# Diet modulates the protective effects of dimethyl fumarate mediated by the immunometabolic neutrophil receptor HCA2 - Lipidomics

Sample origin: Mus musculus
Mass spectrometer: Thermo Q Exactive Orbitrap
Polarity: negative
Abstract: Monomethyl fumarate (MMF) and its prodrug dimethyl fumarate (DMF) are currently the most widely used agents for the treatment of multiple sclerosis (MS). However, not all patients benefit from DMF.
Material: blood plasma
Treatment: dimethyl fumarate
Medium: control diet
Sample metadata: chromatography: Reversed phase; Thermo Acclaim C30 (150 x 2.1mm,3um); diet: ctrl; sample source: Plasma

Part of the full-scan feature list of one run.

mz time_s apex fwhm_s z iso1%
885.492 380 4.5e4 12 - -
607.423 382 4.4e5 10 1 39
817.504 382 2.3e5 15 1 41
1534.849 382 1.5e5 10 1 78
597.394 382 1.1e5 8 1 35
911.463 382 9.7e4 9 2 86
651.449 382 7.7e4 7 1 34
624.411 382 4.3e4 8 - -
646.858 382 4.0e4 57 - -
919.461 382 3.8e4 10 2 98
1119.716 383 3.2e5 9 1 79
619.423 383 1.6e5 9 1 41
903.465 383 6.5e4 7 2 98
609.394 383 4.3e4 8 - -
1356.766 385 2.7e5 11 1 72
662.465 385 7.1e4 9 1 42
1424.753 385 5.9e4 11 1 72
1234.742 385 5.8e4 9 1 82
616.462 386 2.2e5 12 1 39
735.531 386 1.2e5 10 1 38
1133.695 386 9.9e4 10 1 95
925.523 388 6.5e4 19 1 81
782.500 388 6.2e4 10 1 48
675.509 388 4.1e4 12 - -
738.509 389 1.6e5 10 1 56
854.500 389 1.4e5 10 - -
1388.792 389 9.7e4 9 1 81
724.874 389 6.7e4 59 1 17
891.683 389 4.5e4 10 1 49
792.862 389 4.5e4 56 - -
714.845 389 3.9e4 34 - -
1323.711 389 3.8e4 6 - -
1269.735 389 3.8e4 10 - -
642.440 391 8.0e4 9 1 32
578.870 391 4.5e4 57 - -
846.403 391 4.0e4 9 - -
710.428 391 3.7e4 9 - -
778.415 392 4.4e4 9 - -
872.547 394 1.6e5 18 1 60
857.519 394 8.3e4 18 1 42
636.462 394 4.2e4 13 1 34
844.571 394 4.1e4 16 - -
793.504 398 1.4e5 11 1 49
638.442 398 1.2e5 14 1 50
578.420 398 8.2e4 14 1 33
474.363 398 6.8e4 11 1 29
867.520 398 4.9e4 12 - -
965.510 398 4.0e4 9 1 44
761.547 400 3.5e5 12 1 44
1470.812 400 3.0e5 11 1 91
701.525 400 1.2e5 11 1 45
829.535 400 8.0e4 11 1 39
1538.799 400 6.9e4 11 1 69
905.521 400 5.9e4 11 1 67
897.522 400 5.2e4 11 1 49
1606.783 400 4.2e4 8 1 78
884.540 400 3.6e4 15 1 34
1033.498 400 3.6e4 12 - -
686.466 401 6.6e4 9 1 35
520.378 401 6.5e4 12 1 38
763.512 401 6.4e4 11 - -
1305.755 403 1.6e5 9 1 75
1259.747 403 7.5e4 11 1 52
610.446 403 6.7e4 14 1 32
1373.741 404 6.2e4 9 1 66
550.425 404 5.7e4 15 - -
922.562 406 1.9e5 13 1 63
845.582 406 7.1e4 12 - -
901.547 406 6.6e4 11 1 67
852.481 406 4.7e4 7 1 42
990.549 406 3.8e4 9 1 73
830.499 407 1.8e5 11 - -
772.515 407 4.6e4 21 1 40
616.462 411 3.3e5 11 1 39
611.409 411 1.8e5 10 1 38
769.503 411 1.7e5 11 1 48
720.354 411 9.2e4 6 - -
1183.694 411 4.3e4 11 1 69
790.566 412 1.5e5 11 1 55
522.393 412 9.6e4 13 1 30
665.464 412 8.1e4 12 1 46
638.427 412 7.5e4 11 - -
846.587 412 6.1e4 19 - -
465.786 414 4.3e5 8 - -
1532.831 414 9.6e4 13 1 88
586.450 414 5.7e4 8 - -
540.331 414 5.6e4 6 - -
983.594 414 4.9e4 12 - -
711.328 414 4.4e4 6 - -
800.537 414 4.0e4 17 - -
659.513 415 6.1e5 11 1 42
604.461 415 1.8e5 14 1 41
818.498 415 9.1e4 13 - -
855.505 417 4.2e5 11 1 51
1516.836 417 2.9e5 8 1 76
787.523 417 2.0e5 11 - -
762.507 417 1.4e5 14 - -
923.496 417 1.3e5 10 1 79
991.483 417 1.2e5 10 - -
1059.471 417 1.1e5 7 1 48
890.518 417 1.0e5 14 1 50
958.505 417 7.8e4 6 - -
1026.490 417 7.6e4 10 - -
1127.458 417 6.5e4 11 - -
1094.479 417 5.6e4 10 - -
866.556 417 5.2e4 11 - -
817.544 417 4.6e4 9 - -
446.376 417 4.6e4 9 - -
960.519 418 4.1e5 14 1 50
1028.506 418 2.7e5 14 1 63
900.526 418 2.6e5 11 1 60
968.513 418 2.4e5 9 1 63
1036.500 418 1.6e5 9 1 51
1104.487 418 1.1e5 7 - -
1289.759 418 8.3e4 7 - -
1195.445 418 5.0e4 9 - -
892.532 421 5.2e5 14 1 51
738.507 421 3.8e5 12 1 40
1254.764 421 3.1e5 8 1 80
1189.755 421 2.7e5 14 1 80
1227.746 421 2.3e5 8 1 51
1096.494 421 2.2e5 14 1 60
1164.482 421 1.7e5 14 - -
652.455 421 1.6e5 14 - -
806.497 421 1.1e5 17 1 58
1232.470 421 9.8e4 16 1 58
993.492 421 8.3e4 14 - -
1506.753 422 6.4e5 13 1 94
1191.769 422 5.3e5 12 1 83
969.609 422 3.9e5 11 1 72
1574.739 422 3.5e5 11 1 69
1371.282 422 1.8e5 5 - -
925.506 422 1.8e5 11 1 58
1642.729 422 1.2e5 11 1 91
718.547 422 1.1e5 12 - -
1189.485 422 1.0e5 16 - -
868.570 422 1.0e5 16 - -
869.531 422 7.3e4 14 - -
862.560 422 5.3e4 22 - -
984.519 424 4.5e5 19 1 59
1120.494 424 2.4e5 19 1 52
1034.535 424 2.3e5 15 1 74
819.565 424 2.0e5 13 1 47
1102.523 424 1.9e5 13 1 64
838.538 424 1.6e5 10 1 73
1170.510 424 1.4e5 15 1 52
378.153 424 6.1e4 39 - -
294.179 424 3.9e4 11 - -
749.544 426 7.2e5 13 1 49
916.532 426 6.5e5 17 1 67
788.523 426 5.5e5 16 1 56
966.547 426 4.0e5 13 1 67
831.502 426 2.7e5 13 1 51
689.523 426 2.2e5 13 1 51
819.517 426 1.3e5 13 - -
817.533 426 1.2e5 13 - -
1031.515 426 1.1e5 13 - -
712.537 426 9.9e4 9 - -
1549.093 426 9.3e4 9 - -
842.555 426 9.1e4 25 1 67
735.521 426 8.9e4 13 - -
1238.496 426 8.0e4 15 - -
871.496 426 7.9e4 13 - -
1042.476 426 5.6e4 19 - -
297.243 426 3.8e4 14 - -
1017.500 429 6.0e5 15 1 53
1085.486 429 4.5e5 14 1 48
1052.507 429 2.9e5 19 1 52
1188.481 429 1.6e5 16 - -
844.512 429 1.6e5 13 1 49
1221.461 429 1.5e5 16 1 58
759.568 429 1.4e5 9 - -
1446.100 429 1.3e5 9 1 100
1583.076 429 1.2e5 13 - -
762.539 429 1.2e5 11 - -
1515.091 429 1.1e5 10 - -
789.576 429 1.1e5 13 - -
939.484 429 1.0e5 14 - -
963.528 429 1.0e5 11 - -
1685.069 429 9.6e4 9 - -
1617.080 429 9.0e4 9 - -
1167.490 429 7.6e4 11 - -
753.515 429 7.3e4 11 - -
1786.034 429 6.2e4 10 - -
1143.445 429 6.1e4 16 - -
1044.546 429 6.1e4 11 - -
1718.047 429 5.9e4 10 - -
557.457 429 5.7e4 41 - -
1753.053 429 5.7e4 11 - -
1197.501 429 5.4e4 10 - -
857.561 429 4.7e4 10 - -
1153.474 431 2.7e5 14 1 62
1289.448 431 1.3e5 16 1 43
803.509 431 1.0e5 13 - -
1256.468 431 1.0e5 19 1 55
895.539 431 8.7e4 14 - -
892.572 431 8.0e4 15 - -
1324.453 431 8.0e4 14 - -
1122.501 431 5.5e4 15 - -
1235.477 431 5.2e4 10 - -
1357.436 431 5.2e4 16 - -
898.520 431 5.0e4 10 - -
1472.824 433 3.5e5 17 1 69
1542.815 433 2.0e5 10 1 76
645.510 433 1.7e5 10 1 39
1235.687 433 1.6e5 10 1 94
794.499 433 1.5e5 14 1 60
748.513 433 1.1e5 16 - -
1303.672 433 1.0e5 10 - -
1075.458 433 6.7e4 19 - -
1425.422 433 5.4e4 14 - -
564.936 433 3.9e4 11 - -
1151.706 435 5.0e5 13 1 71
736.493 435 2.9e5 11 1 36
1127.707 435 1.7e5 9 1 58
1081.699 435 1.6e5 11 1 54
1219.692 435 1.3e5 9 - -
934.505 435 1.1e5 14 - -
869.520 435 7.3e4 14 1 58
1287.678 435 7.3e4 8 - -
656.885 435 5.8e4 20 - -
602.913 435 5.5e4 23 - -
804.480 435 4.2e4 7 - -
866.517 437 1.7e5 16 1 52
819.510 437 1.3e5 9 - -
1002.493 437 1.2e5 11 1 45
1287.743 437 9.7e4 9 1 90
1464.793 437 5.5e4 11 - -
670.526 437 5.1e4 7 - -
1274.446 437 4.7e4 9 - -
1206.461 437 4.2e4 18 - -
534.925 437 3.8e4 18 - -
630.477 439 1.5e5 11 - -
1396.794 439 1.4e5 14 1 72
760.492 440 4.5e5 10 1 46
810.506 440 1.4e5 12 1 58
873.671 440 1.0e5 14 - -
828.480 440 1.0e5 10 - -
1138.471 440 9.0e4 15 - -
791.533 440 7.9e4 9 - -
845.532 440 6.0e4 7 - -
1163.497 440 6.0e4 14 - -
1848.053 440 4.5e4 12 - -
1554.429 440 4.3e4 12 - -
670.900 440 4.1e4 13 - -
896.469 440 4.1e4 7 - -
958.527 440 3.9e4 10 - -
1078.523 442 6.7e5 14 1 59
818.555 442 4.0e5 14 - -
1214.498 442 3.5e5 14 1 58
1282.483 442 2.3e5 14 1 51
1350.471 442 1.6e5 16 1 67
1068.493 442 1.0e5 13 1 69
888.577 442 1.0e5 14 1 50
864.532 442 9.8e4 14 1 80
1773.115 442 8.1e4 10 - -
1418.459 442 7.7e4 16 - -
1092.537 442 7.5e4 10 1 58
1160.527 442 6.7e4 14 1 42
1486.446 442 6.7e4 16 - -
1191.534 442 6.5e4 8 - -
1711.081 442 6.5e4 14 1 52
1027.524 442 6.5e4 13 - -
1204.468 442 6.4e4 16 - -
1644.104 442 6.2e4 7 - -
1122.550 442 6.0e4 10 1 77
1705.123 442 6.0e4 10 - -
956.563 442 5.8e4 14 - -
959.535 442 5.8e4 12 - -
1024.550 442 5.7e4 14 - -
1228.511 442 5.5e4 14 1 72
1190.538 442 5.4e4 10 - -
1272.452 442 4.4e4 12 1 108
1258.523 442 3.9e4 8 1 122
1779.067 442 3.6e4 17 - -
592.434 444 6.1e5 13 1 39
1096.493 444 4.7e5 14 1 49
1146.510 444 4.6e5 14 1 63
815.543 444 4.6e5 14 1 21
1164.481 444 3.2e5 14 1 56
827.554 444 2.9e5 16 - -
1654.106 444 1.4e5 12 1 80
720.443 444 1.3e5 15 1 40
1790.081 444 1.2e5 12 1 134
1000.506 444 1.1e5 13 1 62
1858.063 444 1.1e5 9 1 99
778.513 444 1.1e5 7 1 61
1722.091 444 1.1e5 12 1 107
1808.055 444 9.9e4 16 1 88
932.519 444 9.6e4 14 1 67
1368.444 444 9.5e4 12 1 63
1926.046 444 9.5e4 9 - -
918.586 444 8.6e4 14 1 59
868.570 444 8.4e4 20 1 66
1136.480 444 7.7e4 19 1 70
656.454 444 7.6e4 9 - -
1841.097 444 7.6e4 9 - -
891.551 444 7.1e4 14 - -
1054.565 444 7.0e4 12 - -
1994.030 444 6.9e4 9 - -
788.431 444 6.7e4 14 - -
1246.483 444 6.6e4 9 - -
886.544 444 6.5e4 12 - -
1110.510 444 6.3e4 12 - -
758.536 444 5.7e4 25 - -
1340.443 444 5.3e4 10 - -
856.419 444 5.3e4 13 - -
1231.485 444 5.0e4 10 - -
1156.459 444 4.3e4 14 - -
906.548 444 4.1e4 9 - -
1326.512 444 3.9e4 8 - -
924.407 444 3.8e4 14 - -
1028.506 447 5.9e5 14 1 51
765.527 447 4.5e5 16 - -
1218.745 447 2.0e5 12 1 92
1232.468 447 1.8e5 14 1 56
1422.810 447 1.5e5 9 1 115
1300.457 447 1.3e5 14 - -
1604.090 447 1.2e5 29 - -
1740.065 447 1.0e5 14 - -
1672.077 447 9.9e4 9 1 104
870.586 447 8.6e4 16 1 67
786.530 447 8.3e4 18 - -
1876.036 447 8.1e4 23 - -
770.499 447 7.9e4 9 - -
1436.434 447 5.8e4 13 - -
974.535 447 5.6e4 12 - -
1730.054 447 5.0e4 16 - -
2080.998 447 4.6e4 12 - -
1364.488 447 4.3e4 12 - -
714.508 449 6.3e5 14 1 42
771.565 449 4.5e5 14 1 45
842.516 449 4.0e5 12 1 44
910.503 449 2.8e5 14 1 57
820.513 449 2.6e5 12 1 47
950.511 449 2.3e5 12 - -
901.543 449 2.1e5 14 1 63
978.492 449 2.1e5 20 1 44
1046.477 449 1.7e5 12 1 58
1114.468 449 1.4e5 14 - -
711.544 449 1.3e5 12 1 42
1182.455 449 9.9e4 9 - -
1042.522 449 6.9e4 14 - -
1944.023 449 6.6e4 14 - -
1179.496 449 5.1e4 12 - -
1088.472 449 5.0e4 12 - -
1554.075 449 4.7e4 9 - -
1472.825 452 7.2e5 11 1 87
1540.810 452 1.5e5 9 1 57
1608.802 452 5.0e4 9 - -
1759.042 452 4.8e4 9 - -
1111.511 452 3.7e4 14 1 107
1052.507 454 1.4e5 10 - -
632.493 456 4.4e5 13 - -
916.532 456 3.2e5 13 1 59
788.522 456 2.8e5 16 1 57
1140.481 456 2.7e5 14 1 77
1208.469 456 2.2e5 13 1 71
705.554 456 1.9e5 16 - -
1648.078 456 1.5e5 17 - -
972.519 456 9.9e4 14 - -
1120.493 456 8.5e4 10 - -
777.534 456 8.4e4 22 - -
1598.066 456 7.1e4 11 1 109
1271.746 458 7.0e5 11 1 70
765.576 458 6.1e5 13 1 54
1072.493 458 5.3e5 16 1 55
907.534 458 3.5e5 13 - -
1624.077 458 2.7e5 17 1 149
1692.065 458 2.3e5 14 1 115
1760.054 458 2.1e5 22 1 130
1339.733 458 2.0e5 11 1 67
904.532 458 1.9e5 11 1 46
1489.092 458 1.8e5 11 1 118
700.536 458 1.6e5 11 - -
994.478 458 1.3e5 13 1 79
839.558 458 1.1e5 22 - -
795.518 458 9.7e4 15 - -
1225.739 458 9.2e4 11 - -
1062.466 458 9.1e4 11 - -
1716.068 458 9.0e4 13 - -
834.566 458 8.9e4 10 - -
1741.069 458 7.8e4 23 - -
1965.015 458 6.8e4 11 - -
1122.509 462 7.0e5 15 1 52
736.492 462 7.0e5 12 1 42
1742.078 462 5.7e5 15 1 132
786.508 462 4.8e5 14 1 49
900.575 462 4.1e5 17 1 46
1810.067 462 4.0e5 17 1 126
1190.495 462 3.8e5 15 1 53
840.531 462 3.2e5 15 - -
1556.088 462 2.8e5 14 1 140
1878.051 462 2.4e5 17 1 115
844.570 462 2.3e5 19 1 68
976.504 462 1.9e5 15 1 66
747.566 462 1.7e5 14 - -
1258.483 462 1.6e5 12 - -
1946.039 462 1.5e5 12 1 137
1000.550 462 1.5e5 12 - -
